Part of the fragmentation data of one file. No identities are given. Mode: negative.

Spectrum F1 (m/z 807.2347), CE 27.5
71.0137 (int. 23)
85.0294 (int. 27)
113.0246 (int. 24)
133.0295 (int. 55)
151.0036 (int. 31)
199.0402 (int. 23)
285.0403 (int. 1000)
286.0436 (int. 92)
461.0724 (int. 528)
462.0761 (int. 64)

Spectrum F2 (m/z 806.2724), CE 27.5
61.9883 (int. 1000)
165.0919 (int. 20)
209.0820 (int. 108)
341.0668 (int. 32)
371.1347 (int. 33)
434.1292 (int. 37)
435.1074 (int. 43)

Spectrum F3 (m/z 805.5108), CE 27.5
59.0138 (int. 28)
71.0138 (int. 25)
89.0244 (int. 20)
101.0244 (int. 23)
195.1390 (int. 85)
223.1340 (int. 55)
253.0928 (int. 177)
275.2016 (int. 58)
293.2122 (int. 1000)
294.2155 (int. 96)

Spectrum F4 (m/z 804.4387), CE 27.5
61.9883 (int. 1000)

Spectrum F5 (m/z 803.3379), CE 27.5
61.9883 (int. 25)
78.9590 (int. 28)
79.9574 (int. 37)
96.9601 (int. 1000)
299.0924 (int. 50)

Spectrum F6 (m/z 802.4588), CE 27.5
61.9883 (int. 1000)

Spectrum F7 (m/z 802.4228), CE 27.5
61.9883 (int. 1000)

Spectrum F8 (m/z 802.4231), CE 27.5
61.9883 (int. 1000)

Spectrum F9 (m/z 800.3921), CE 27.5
61.9883 (int. 1000)

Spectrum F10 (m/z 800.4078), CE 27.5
61.9883 (int. 1000)

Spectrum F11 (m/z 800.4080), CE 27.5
61.9883 (int. 1000)

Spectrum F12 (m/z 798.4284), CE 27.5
61.9883 (int. 1000)

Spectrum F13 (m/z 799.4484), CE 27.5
59.0138 (int. 45)
61.9882 (int. 66)
83.0503 (int. 34)
163.1131 (int. 36)
195.1393 (int. 65)
209.1181 (int. 1000)
210.1214 (int. 72)
211.1338 (int. 68)
223.1339 (int. 58)
227.1287 (int. 127)
253.0925 (int. 205)
275.2012 (int. 63)
293.2122 (int. 930)
294.2151 (int. 85)

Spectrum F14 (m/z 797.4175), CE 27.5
72.9930 (int. 55)
83.0503 (int. 36)
88.9881 (int. 88)
163.1130 (int. 27)
165.1280 (int. 23)
209.1182 (int. 1000)
210.1216 (int. 65)
227.1288 (int. 140)
253.0929 (int. 45)
445.2081 (int. 59)

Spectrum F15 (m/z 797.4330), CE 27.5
59.0137 (int. 44)
61.9882 (int. 45)
71.0140 (int. 34)
83.0502 (int. 38)
101.0244 (int. 33)
111.0817 (int. 103)
195.1391 (int. 46)
209.1183 (int. 737)
210.1216 (int. 54)
227.1289 (int. 131)
253.0930 (int. 97)
291.1966 (int. 1000)
292.1998 (int. 92)
527.2860 (int. 98)

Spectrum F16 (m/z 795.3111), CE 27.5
99.9259 (int. 112)
116.9286 (int. 1000)
117.9287 (int. 56)

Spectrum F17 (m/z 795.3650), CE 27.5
60.9931 (int. 183)
87.0088 (int. 40)
88.9881 (int. 1000)
89.0244 (int. 53)
209.1183 (int. 26)

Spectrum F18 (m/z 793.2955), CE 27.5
99.9258 (int. 114)
116.9286 (int. 1000)
117.0193 (int. 22)
117.9287 (int. 52)

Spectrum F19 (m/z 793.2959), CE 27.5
99.9258 (int. 106)
116.9286 (int. 1000)
117.0194 (int. 30)
117.9287 (int. 53)

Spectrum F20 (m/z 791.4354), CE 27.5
61.9882 (int. 249)
78.9587 (int. 76)
128.1725 (int. 72)
209.1180 (int. 1000)
224.7530 (int. 86)
227.1284 (int. 198)
269.0594 (int. 103)
277.2175 (int. 795)
278.2205 (int. 123)
290.7956 (int. 91)
391.9206 (int. 93)
434.1583 (int. 84)
625.4133 (int. 87)
791.4265 (int. 409)

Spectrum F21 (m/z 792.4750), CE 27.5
61.9883 (int. 1000)

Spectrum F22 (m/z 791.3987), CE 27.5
116.9284 (int. 142)
134.8946 (int. 52)
197.1181 (int. 175)
209.1183 (int. 1000)
210.1213 (int. 49)
211.1336 (int. 43)
227.1284 (int. 253)
235.0822 (int. 51)
253.0933 (int. 185)
291.1956 (int. 149)
309.2069 (int. 590)
310.2112 (int. 60)
445.2064 (int. 73)
791.3989 (int. 531)

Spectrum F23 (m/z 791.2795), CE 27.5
61.9883 (int. 21)
99.9258 (int. 123)
114.9341 (int. 20)
116.9286 (int. 1000)
117.9287 (int. 55)

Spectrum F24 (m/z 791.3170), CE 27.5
99.9259 (int. 112)
116.9286 (int. 1000)
117.9287 (int. 55)

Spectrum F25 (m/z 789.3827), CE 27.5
61.9883 (int. 1000)
71.0137 (int. 67)
78.9590 (int. 36)
171.1025 (int. 46)
209.1178 (int. 244)
227.1294 (int. 111)
253.0928 (int. 31)
263.2010 (int. 33)
289.1816 (int. 40)
307.1911 (int. 112)
315.1970 (int. 36)
445.2069 (int. 40)
543.2820 (int. 58)
789.3732 (int. 69)

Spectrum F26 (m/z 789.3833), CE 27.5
61.9883 (int. 298)
80.9650 (int. 65)
88.9878 (int. 123)
96.9600 (int. 102)
114.9343 (int. 166)
116.9286 (int. 91)
209.1182 (int. 1000)
210.1213 (int. 67)
227.1292 (int. 208)
253.0926 (int. 84)
289.1815 (int. 163)
307.1912 (int. 232)
311.2222 (int. 74)
789.3792 (int. 390)

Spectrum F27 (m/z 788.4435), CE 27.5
61.9883 (int. 1000)
80.9652 (int. 21)

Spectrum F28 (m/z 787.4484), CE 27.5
59.0138 (int. 43)
71.0138 (int. 38)
83.0503 (int. 40)
111.0816 (int. 62)
197.1183 (int. 277)
209.1182 (int. 1000)
210.1216 (int. 67)
211.1340 (int. 49)
227.1289 (int. 133)
235.0820 (int. 41)
253.0928 (int. 164)
291.1966 (int. 113)
309.2071 (int. 445)
310.2094 (int. 35)

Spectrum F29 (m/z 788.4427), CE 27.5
61.9883 (int. 1000)
80.9652 (int. 22)

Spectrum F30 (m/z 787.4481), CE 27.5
71.0138 (int. 39)
83.0503 (int. 47)
96.9601 (int. 362)
97.0658 (int. 44)
171.1028 (int. 74)
193.1234 (int. 46)
209.1182 (int. 1000)
210.1217 (int. 63)
225.1496 (int. 88)
227.1288 (int. 109)
235.0821 (int. 62)
253.0928 (int. 135)
341.2332 (int. 578)
342.2361 (int. 51)

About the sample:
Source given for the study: Biancaea decapetala
Instrument: Q Exactive
Dataset: Reference metabolome of Biancaea decapetala, several tissues, redundant spectra removed
